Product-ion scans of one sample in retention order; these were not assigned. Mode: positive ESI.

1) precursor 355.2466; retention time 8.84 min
[107.085, 7]; [109.098, 7]; [117.104, 5]; [167.136, 4]; [197.064, 10]; [242.843, 7]; [266.089, 5]; [294.167, 6]; [311.187, 6]; [336.342, 4]; [338.794, 3]; [353.225, 21]; [353.271, 6]; [355.242, 100]

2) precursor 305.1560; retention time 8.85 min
[113.061, 10]; [134.149, 18]; [135.117, 10]; [137.149, 7]; [170.030, 8]; [175.061, 12]; [187.062, 9]; [262.091, 8]; [277.171, 5]; [281.891, 8]; [303.104, 24]; [303.138, 72]; [305.159, 100]

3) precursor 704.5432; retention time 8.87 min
[161.084, 11]; [190.124, 19]; [245.122, 12]; [276.163, 14]; [286.146, 11]; [322.164, 27]; [350.157, 29]; [434.298, 21]; [462.281, 20]; [574.411, 7]; [592.416, 10]; [701.427, 9]; [702.442, 10]; [704.547, 100]

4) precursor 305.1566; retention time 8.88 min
[87.044, 12]; [113.061, 13]; [141.073, 9]; [187.061, 8]; [252.145, 12]; [259.130, 11]; [291.112, 7]; [303.096, 9]; [303.140, 16]; [305.155, 100]

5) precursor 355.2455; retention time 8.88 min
[96.088, 6]; [97.104, 4]; [123.068, 4]; [158.965, 4]; [195.127, 6]; [227.105, 5]; [248.142, 6]; [256.155, 6]; [275.279, 8]; [288.200, 7]; [299.235, 7]; [353.233, 17]; [353.302, 6]; [355.242, 100]

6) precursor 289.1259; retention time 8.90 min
[147.111, 12]; [148.063, 14]; [160.113, 13]; [162.106, 11]; [162.904, 8]; [189.090, 8]; [193.157, 11]; [233.107, 9]; [253.152, 12]; [260.144, 13]; [285.913, 4]; [287.101, 39]; [287.147, 11]; [289.129, 100]

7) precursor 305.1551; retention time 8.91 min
[133.084, 10]; [140.102, 7]; [176.106, 7]; [193.914, 9]; [199.166, 6]; [201.160, 4]; [230.131, 16]; [230.944, 13]; [264.852, 5]; [284.043, 8]; [303.103, 15]; [303.142, 100]; [305.159, 64]

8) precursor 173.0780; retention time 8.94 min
[130.067, 17]; [131.060, 15]; [132.067, 9]; [148.091, 5]; [173.079, 100]

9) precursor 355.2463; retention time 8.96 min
[114.089, 7]; [139.112, 9]; [171.098, 5]; [173.134, 10]; [179.116, 6]; [182.813, 6]; [199.069, 5]; [242.021, 6]; [286.301, 7]; [315.195, 7]; [324.332, 9]; [353.230, 13]; [353.275, 7]; [355.246, 100]

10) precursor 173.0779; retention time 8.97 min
[130.060, 16]; [144.975, 3]; [156.135, 6]; [173.077, 100]

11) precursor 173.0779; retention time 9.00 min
[130.062, 10]; [132.173, 4]; [152.062, 11]; [173.076, 100]

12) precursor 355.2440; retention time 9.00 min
[112.121, 8]; [123.115, 5]; [135.059, 9]; [135.092, 8]; [235.245, 11]; [251.158, 7]; [303.851, 7]; [310.311, 13]; [339.225, 6]; [353.136, 5]; [353.224, 5]; [355.245, 100]

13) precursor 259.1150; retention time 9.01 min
[90.977, 6]; [131.016, 2]; [163.149, 2]; [175.091, 3]; [193.075, 1]; [214.074, 2]; [217.103, 2]; [252.960, 2]; [257.267, 2]; [259.113, 100]

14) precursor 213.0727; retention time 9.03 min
[127.978, 7]; [130.062, 8]; [137.963, 10]; [140.045, 13]; [140.948, 6]; [148.994, 4]; [150.981, 8]; [151.094, 14]; [153.982, 8]; [155.968, 7]; [157.972, 10]; [190.114, 11]; [195.119, 7]; [213.074, 100]

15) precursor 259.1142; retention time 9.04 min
[104.997, 3]; [109.103, 3]; [135.064, 2]; [199.078, 3]; [201.063, 2]; [217.109, 2]; [219.076, 3]; [230.242, 1]; [257.108, 2]; [257.261, 2]; [259.114, 100]

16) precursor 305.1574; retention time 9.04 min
[148.074, 8]; [160.077, 8]; [171.014, 8]; [176.039, 6]; [234.855, 7]; [303.140, 75]; [303.298, 11]; [305.157, 100]

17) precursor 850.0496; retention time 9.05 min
[175.990, 8]; [212.913, 5]; [245.936, 9]; [246.922, 6]; [248.913, 5]; [317.932, 4]; [523.956, 4]; [543.962, 4]; [564.957, 5]; [583.982, 4]; [675.977, 6]; [808.000, 100]; [808.999, 25]; [850.060, 9]

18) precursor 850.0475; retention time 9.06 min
[212.913, 4]; [245.938, 11]; [248.919, 3]; [266.927, 4]; [317.937, 4]; [319.931, 4]; [435.348, 3]; [544.961, 4]; [563.959, 6]; [675.981, 8]; [676.979, 4]; [808.001, 100]; [809.008, 14]; [850.048, 9]

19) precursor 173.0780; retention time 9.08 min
[146.940, 9]; [173.079, 100]

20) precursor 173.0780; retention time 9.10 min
[85.075, 6]; [112.078, 5]; [116.049, 6]; [128.063, 5]; [130.059, 8]; [173.077, 100]

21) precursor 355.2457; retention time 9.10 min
[87.045, 8]; [178.083, 6]; [190.891, 5]; [191.178, 6]; [291.039, 4]; [296.263, 6]; [353.209, 14]; [353.231, 18]; [355.244, 100]

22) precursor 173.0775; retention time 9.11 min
[130.057, 16]; [131.064, 10]; [133.063, 10]; [155.145, 14]; [173.079, 100]

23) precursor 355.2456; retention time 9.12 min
[143.113, 8]; [177.163, 7]; [179.140, 4]; [206.125, 5]; [215.064, 5]; [284.816, 8]; [294.138, 6]; [308.158, 4]; [312.975, 6]; [336.215, 4]; [338.348, 10]; [353.093, 6]; [353.221, 11]; [355.247, 100]

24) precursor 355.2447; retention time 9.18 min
[91.057, 7]; [143.103, 11]; [151.076, 6]; [201.164, 8]; [204.874, 8]; [217.090, 7]; [245.218, 6]; [255.155, 12]; [300.141, 9]; [322.129, 7]; [328.273, 8]; [353.186, 7]; [353.232, 18]; [355.245, 100]

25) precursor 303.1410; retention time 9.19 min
[107.083, 3]; [133.978, 5]; [149.045, 5]; [262.908, 6]; [301.122, 19]; [301.167, 13]; [303.141, 100]

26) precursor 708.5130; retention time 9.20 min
[251.047, 14]; [327.078, 34]; [383.140, 22]; [439.204, 40]; [440.205, 13]; [495.267, 76]; [496.269, 26]; [551.328, 20]; [552.333, 7]; [607.389, 18]; [663.454, 100]; [664.460, 36]; [665.461, 10]; [708.515, 13]

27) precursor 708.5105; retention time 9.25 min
[251.046, 9]; [327.078, 25]; [383.138, 16]; [439.203, 32]; [440.206, 9]; [495.266, 67]; [496.269, 20]; [551.327, 19]; [552.332, 8]; [607.390, 22]; [608.401, 8]; [663.454, 100]; [664.457, 46]; [708.508, 15]

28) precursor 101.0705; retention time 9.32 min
[100.075, 17]; [101.071, 100]

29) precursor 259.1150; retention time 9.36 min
[90.975, 25]; [91.980, 5]; [97.105, 5]; [175.083, 6]; [231.148, 8]; [257.262, 6]; [259.114, 100]

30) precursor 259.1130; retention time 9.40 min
[90.976, 32]; [91.064, 3]; [190.970, 4]; [219.022, 3]; [259.115, 100]

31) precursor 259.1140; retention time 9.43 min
[90.978, 9]; [185.210, 4]; [218.142, 4]; [259.115, 100]

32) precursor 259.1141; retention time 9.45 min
[90.976, 23]; [123.117, 2]; [190.895, 2]; [194.960, 3]; [203.062, 3]; [257.307, 4]; [259.114, 100]

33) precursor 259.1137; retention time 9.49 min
[90.960, 8]; [90.975, 34]; [100.080, 7]; [259.116, 100]

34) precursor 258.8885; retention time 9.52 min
[90.976, 100]; [108.986, 17]; [201.070, 23]; [257.100, 64]; [257.136, 32]

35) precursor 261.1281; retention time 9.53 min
[137.098, 4]; [259.116, 29]; [261.132, 100]

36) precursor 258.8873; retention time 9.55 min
[90.975, 100]; [209.032, 19]; [215.270, 10]; [257.096, 35]

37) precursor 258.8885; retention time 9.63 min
[90.975, 100]; [190.896, 8]; [257.091, 13]; [257.130, 9]

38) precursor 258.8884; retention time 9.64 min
[90.977, 100]; [129.067, 14]; [257.096, 29]; [257.127, 7]; [257.149, 7]

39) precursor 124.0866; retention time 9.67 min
[83.058, 2]; [124.086, 100]

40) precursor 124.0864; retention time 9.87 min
[106.069, 7]; [107.058, 7]; [124.085, 100]

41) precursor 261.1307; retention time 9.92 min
[90.979, 5]; [124.085, 7]; [147.067, 12]; [201.116, 5]; [203.078, 5]; [207.071, 9]; [217.095, 6]; [259.128, 8]; [261.131, 100]

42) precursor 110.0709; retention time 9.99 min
[109.073, 100]; [110.071, 66]

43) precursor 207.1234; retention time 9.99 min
[80.946, 12]; [83.062, 20]; [124.092, 5]; [148.087, 55]; [150.103, 8]; [162.087, 12]; [164.081, 29]; [165.112, 40]; [166.101, 18]; [166.118, 17]; [191.105, 12]; [207.126, 100]

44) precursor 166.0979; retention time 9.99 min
[84.077, 12]; [123.088, 13]; [124.084, 86]; [125.070, 17]; [125.085, 13]; [131.048, 12]; [149.073, 21]; [155.973, 14]; [166.095, 100]

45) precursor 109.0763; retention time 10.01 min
[108.056, 10]; [109.075, 100]

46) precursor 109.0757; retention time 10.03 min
[108.066, 16]; [108.081, 9]; [109.053, 9]; [109.077, 100]

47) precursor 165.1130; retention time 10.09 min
[83.060, 16]; [84.063, 5]; [119.061, 2]; [121.071, 4]; [124.086, 100]; [125.081, 25]; [126.065, 4]; [148.082, 25]; [149.083, 7]; [165.111, 92]

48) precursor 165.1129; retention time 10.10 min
[83.060, 17]; [84.057, 5]; [84.063, 7]; [107.059, 33]; [123.063, 5]; [124.061, 5]; [124.088, 85]; [142.962, 4]; [148.082, 19]; [149.080, 2]; [165.112, 100]

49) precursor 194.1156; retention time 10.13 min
[95.048, 7]; [108.051, 6]; [120.955, 5]; [135.044, 29]; [152.084, 19]; [153.075, 9]; [169.977, 6]; [170.036, 7]; [170.972, 6]; [171.025, 6]; [172.950, 6]; [176.079, 7]; [190.977, 8]; [194.117, 100]

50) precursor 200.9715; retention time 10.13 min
[101.940, 18]; [102.948, 26]; [114.948, 32]; [114.968, 16]; [130.961, 13]; [133.966, 27]; [135.944, 13]; [137.970, 13]; [154.961, 18]; [155.973, 58]; [156.983, 44]; [174.990, 26]; [177.956, 83]; [200.975, 100]

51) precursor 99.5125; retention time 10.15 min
[87.004, 4]; [88.004, 23]; [92.949, 3]; [97.010, 100]; [98.006, 3]

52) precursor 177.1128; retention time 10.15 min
[84.960, 13]; [105.041, 12]; [107.059, 33]; [118.968, 12]; [124.086, 55]; [127.973, 13]; [136.087, 36]; [139.991, 24]; [148.087, 100]; [153.935, 27]; [153.957, 22]; [159.931, 12]; [161.964, 15]; [163.028, 14]

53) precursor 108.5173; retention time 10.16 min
[74.939, 28]; [86.006, 16]; [86.025, 16]; [87.003, 11]; [88.005, 33]; [89.948, 11]; [95.013, 14]; [95.035, 13]; [97.010, 81]; [98.011, 49]; [100.008, 11]; [102.020, 11]; [106.015, 100]; [107.013, 33]

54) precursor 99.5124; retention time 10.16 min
[78.999, 2]; [88.005, 14]; [88.074, 2]; [89.002, 3]; [96.010, 4]; [97.009, 100]; [98.008, 13]

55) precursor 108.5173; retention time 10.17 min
[74.938, 9]; [85.008, 15]; [85.967, 11]; [87.006, 34]; [88.005, 18]; [94.991, 9]; [96.008, 8]; [96.988, 6]; [97.009, 84]; [97.952, 6]; [98.014, 67]; [105.014, 22]; [106.015, 100]; [107.010, 11]

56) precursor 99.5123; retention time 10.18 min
[74.940, 2]; [76.933, 3]; [79.000, 4]; [87.005, 4]; [88.005, 31]; [89.003, 3]; [92.947, 4]; [96.009, 5]; [97.010, 100]; [98.007, 6]

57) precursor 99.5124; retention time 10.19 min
[87.005, 11]; [88.005, 25]; [89.003, 4]; [96.009, 7]; [97.010, 100]; [98.007, 14]

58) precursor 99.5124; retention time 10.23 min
[77.998, 5]; [78.999, 3]; [79.019, 13]; [87.004, 41]; [88.005, 16]; [88.023, 14]; [89.002, 3]; [90.948, 3]; [92.948, 2]; [96.009, 65]; [97.010, 100]; [98.008, 18]

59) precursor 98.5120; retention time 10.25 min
[79.019, 3]; [86.006, 10]; [87.004, 69]; [88.006, 4]; [88.022, 3]; [90.948, 6]; [95.011, 6]; [95.031, 3]; [96.009, 100]; [96.112, 4]; [97.011, 20]

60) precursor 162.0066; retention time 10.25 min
[78.933, 21]; [97.969, 19]; [105.934, 13]; [114.945, 15]; [115.966, 19]; [116.971, 20]; [117.946, 19]; [117.979, 100]; [132.971, 19]; [133.961, 19]; [134.935, 15]; [139.022, 23]; [143.956, 17]; [143.998, 16]

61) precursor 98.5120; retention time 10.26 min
[77.994, 4]; [86.005, 4]; [87.004, 100]; [88.023, 10]; [88.951, 2]; [90.950, 4]; [92.964, 3]; [95.012, 3]; [95.030, 3]; [96.010, 95]; [96.093, 2]; [97.008, 13]

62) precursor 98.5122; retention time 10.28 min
[77.997, 4]; [86.008, 4]; [87.005, 55]; [87.088, 4]; [88.024, 7]; [95.953, 4]; [95.972, 3]; [96.009, 100]; [97.009, 10]

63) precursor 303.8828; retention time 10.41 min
[180.887, 32]; [190.872, 16]; [197.891, 13]; [198.898, 21]; [208.887, 35]; [215.899, 22]; [224.898, 17]; [226.892, 100]; [253.878, 29]; [261.906, 11]; [263.905, 22]; [280.867, 42]; [281.914, 20]; [298.876, 27]

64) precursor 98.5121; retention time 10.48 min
[78.003, 4]; [78.999, 2]; [86.007, 5]; [87.005, 53]; [87.092, 3]; [88.002, 2]; [88.953, 4]; [90.950, 3]; [95.011, 2]; [96.009, 100]

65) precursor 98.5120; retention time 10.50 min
[78.000, 4]; [86.007, 6]; [87.004, 83]; [89.924, 5]; [90.945, 6]; [91.947, 2]; [95.013, 3]; [95.977, 4]; [96.009, 100]; [96.960, 3]; [97.010, 2]

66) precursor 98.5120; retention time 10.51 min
[77.999, 3]; [86.006, 5]; [87.004, 76]; [87.044, 2]; [87.056, 2]; [87.098, 2]; [90.948, 6]; [94.987, 2]; [95.011, 4]; [96.009, 100]; [96.992, 3]

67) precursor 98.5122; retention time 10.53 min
[74.939, 3]; [86.008, 8]; [87.004, 58]; [88.022, 4]; [90.948, 9]; [95.010, 6]; [96.009, 100]; [96.056, 3]

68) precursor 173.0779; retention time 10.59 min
[89.939, 5]; [90.948, 7]; [125.962, 9]; [130.968, 8]; [131.929, 8]; [132.000, 7]; [132.929, 5]; [142.971, 6]; [146.993, 4]; [148.973, 22]; [150.015, 36]; [155.977, 9]; [168.019, 6]; [173.077, 100]

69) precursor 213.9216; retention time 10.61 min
[84.959, 59]; [102.973, 31]; [126.983, 14]; [131.934, 16]; [131.972, 20]; [153.958, 14]; [160.907, 16]; [169.932, 72]; [185.928, 21]; [186.934, 51]; [201.922, 16]; [204.941, 19]; [210.931, 16]; [213.923, 100]

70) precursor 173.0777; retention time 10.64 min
[102.947, 6]; [107.950, 7]; [110.976, 4]; [113.942, 5]; [117.944, 5]; [127.972, 4]; [130.965, 11]; [131.954, 5]; [148.016, 7]; [148.941, 6]; [148.975, 35]; [150.015, 32]; [154.964, 8]; [173.078, 100]

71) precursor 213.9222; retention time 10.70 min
[84.959, 35]; [102.968, 10]; [128.990, 10]; [131.969, 16]; [143.995, 9]; [162.006, 13]; [169.931, 28]; [186.933, 31]; [197.943, 9]; [198.946, 12]; [201.917, 14]; [203.937, 18]; [204.945, 16]; [213.922, 100]

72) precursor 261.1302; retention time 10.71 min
[163.880, 6]; [165.901, 7]; [180.957, 8]; [181.916, 12]; [198.191, 6]; [204.947, 13]; [219.919, 8]; [226.902, 7]; [238.883, 7]; [241.899, 7]; [249.902, 8]; [255.916, 8]; [259.115, 7]; [261.132, 100]

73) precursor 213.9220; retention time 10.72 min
[84.959, 28]; [120.980, 20]; [125.988, 12]; [143.995, 12]; [162.003, 21]; [169.930, 34]; [170.925, 11]; [180.018, 15]; [186.936, 11]; [188.136, 10]; [195.914, 14]; [201.920, 15]; [203.936, 12]; [213.921, 100]

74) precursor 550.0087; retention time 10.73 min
[95.011, 18]; [115.961, 46]; [133.970, 100]; [151.978, 22]; [229.924, 12]; [247.936, 14]; [248.915, 11]; [250.907, 11]; [319.932, 12]; [387.681, 13]; [436.144, 11]; [526.983, 23]; [527.505, 14]; [527.998, 19]

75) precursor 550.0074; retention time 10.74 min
[74.932, 22]; [115.958, 57]; [131.975, 21]; [133.972, 100]; [151.980, 30]; [247.933, 32]; [248.911, 12]; [268.922, 11]; [440.469, 15]; [470.989, 26]; [507.759, 10]; [526.990, 45]; [528.001, 13]; [537.995, 20]

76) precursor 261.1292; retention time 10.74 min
[163.908, 6]; [168.925, 7]; [178.919, 7]; [204.942, 8]; [229.883, 8]; [231.915, 7]; [233.073, 9]; [236.875, 8]; [237.997, 7]; [239.936, 11]; [241.864, 6]; [243.830, 8]; [255.908, 9]; [261.131, 100]

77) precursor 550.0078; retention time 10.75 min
[115.958, 63]; [133.971, 100]; [151.979, 47]; [202.959, 13]; [245.937, 15]; [247.933, 22]; [248.922, 15]; [426.250, 12]; [470.986, 23]; [471.393, 12]; [526.994, 74]; [527.497, 30]; [537.990, 18]; [540.005, 13]

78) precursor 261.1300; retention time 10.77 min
[111.892, 16]; [113.966, 11]; [118.967, 9]; [155.139, 10]; [157.980, 9]; [165.952, 9]; [186.941, 10]; [188.946, 12]; [214.929, 25]; [228.916, 12]; [237.948, 17]; [243.029, 11]; [255.886, 9]; [261.128, 100]

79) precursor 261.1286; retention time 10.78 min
[121.101, 8]; [152.924, 10]; [153.956, 11]; [186.932, 9]; [204.946, 10]; [219.943, 10]; [226.895, 7]; [242.982, 8]; [246.900, 7]; [248.917, 11]; [250.922, 11]; [254.952, 10]; [255.902, 9]; [261.131, 100]

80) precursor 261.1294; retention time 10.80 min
[151.971, 6]; [196.919, 9]; [203.079, 6]; [204.941, 6]; [209.896, 6]; [211.977, 6]; [214.927, 6]; [219.936, 5]; [231.914, 6]; [234.937, 5]; [236.904, 5]; [237.942, 15]; [245.912, 8]; [261.133, 100]

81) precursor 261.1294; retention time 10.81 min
[107.069, 14]; [133.022, 11]; [159.968, 11]; [161.895, 11]; [218.997, 12]; [227.906, 19]; [232.934, 9]; [237.912, 22]; [243.083, 9]; [245.907, 12]; [249.841, 8]; [255.920, 25]; [259.120, 10]; [261.129, 100]

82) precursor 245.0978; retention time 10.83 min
[100.969, 10]; [155.975, 10]; [159.963, 9]; [168.926, 7]; [183.911, 9]; [189.876, 10]; [194.980, 8]; [196.007, 9]; [197.909, 10]; [205.124, 9]; [208.913, 9]; [215.925, 13]; [240.858, 12]; [245.100, 100]

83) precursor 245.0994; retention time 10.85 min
[93.055, 7]; [117.971, 8]; [151.982, 9]; [180.935, 9]; [182.903, 9]; [194.995, 7]; [198.933, 8]; [217.009, 8]; [220.888, 7]; [231.909, 7]; [233.911, 8]; [235.966, 6]; [238.929, 8]; [245.100, 100]

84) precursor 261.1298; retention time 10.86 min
[87.001, 9]; [114.970, 9]; [116.909, 8]; [125.892, 8]; [176.980, 9]; [202.975, 10]; [224.891, 10]; [236.911, 8]; [237.876, 8]; [244.935, 7]; [255.917, 7]; [257.318, 12]; [259.106, 14]; [261.130, 100]

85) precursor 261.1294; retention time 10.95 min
[102.971, 7]; [131.976, 9]; [170.934, 4]; [172.015, 7]; [180.893, 7]; [213.976, 11]; [214.929, 17]; [226.895, 9]; [236.913, 12]; [237.926, 12]; [244.932, 7]; [248.975, 11]; [255.913, 8]; [261.130, 100]

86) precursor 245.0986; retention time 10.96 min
[115.959, 8]; [132.987, 13]; [136.953, 7]; [174.987, 12]; [197.916, 12]; [197.943, 9]; [203.014, 12]; [203.970, 9]; [208.908, 8]; [220.954, 11]; [225.920, 12]; [230.911, 8]; [230.934, 13]; [245.099, 100]

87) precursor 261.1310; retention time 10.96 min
[124.993, 12]; [187.885, 9]; [191.097, 10]; [208.875, 10]; [211.943, 10]; [214.926, 14]; [225.140, 14]; [228.916, 10]; [236.950, 9]; [237.938, 17]; [246.171, 11]; [255.914, 11]; [255.956, 10]; [261.131, 100]

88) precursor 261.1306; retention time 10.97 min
[87.041, 9]; [127.887, 7]; [131.973, 5]; [166.942, 6]; [172.998, 5]; [186.931, 5]; [204.977, 6]; [209.028, 7]; [214.932, 12]; [218.932, 6]; [231.916, 7]; [255.916, 7]; [259.108, 6]; [261.130, 100]

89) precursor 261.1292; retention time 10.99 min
[118.963, 8]; [207.140, 9]; [212.936, 11]; [214.926, 9]; [224.830, 9]; [226.891, 10]; [237.946, 27]; [243.083, 9]; [243.879, 8]; [250.908, 11]; [252.929, 10]; [254.931, 10]; [256.950, 9]; [261.131, 100]

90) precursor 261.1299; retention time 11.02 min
[120.966, 5]; [152.929, 6]; [166.969, 6]; [168.923, 6]; [172.938, 6]; [186.936, 9]; [199.162, 9]; [219.932, 7]; [225.869, 6]; [231.898, 13]; [236.910, 6]; [237.945, 11]; [256.902, 6]; [261.130, 100]

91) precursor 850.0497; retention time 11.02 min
[212.913, 5]; [235.973, 7]; [245.938, 12]; [246.922, 9]; [247.934, 8]; [248.920, 5]; [254.973, 5]; [655.982, 6]; [675.983, 21]; [740.431, 5]; [808.001, 100]; [808.999, 18]; [809.996, 5]; [850.047, 16]

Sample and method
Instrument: maXis
Run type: blank
Title: AMG 500 09202016
Tags: Fecal, American Gut, Vegetarian, Carnivore
MassIVE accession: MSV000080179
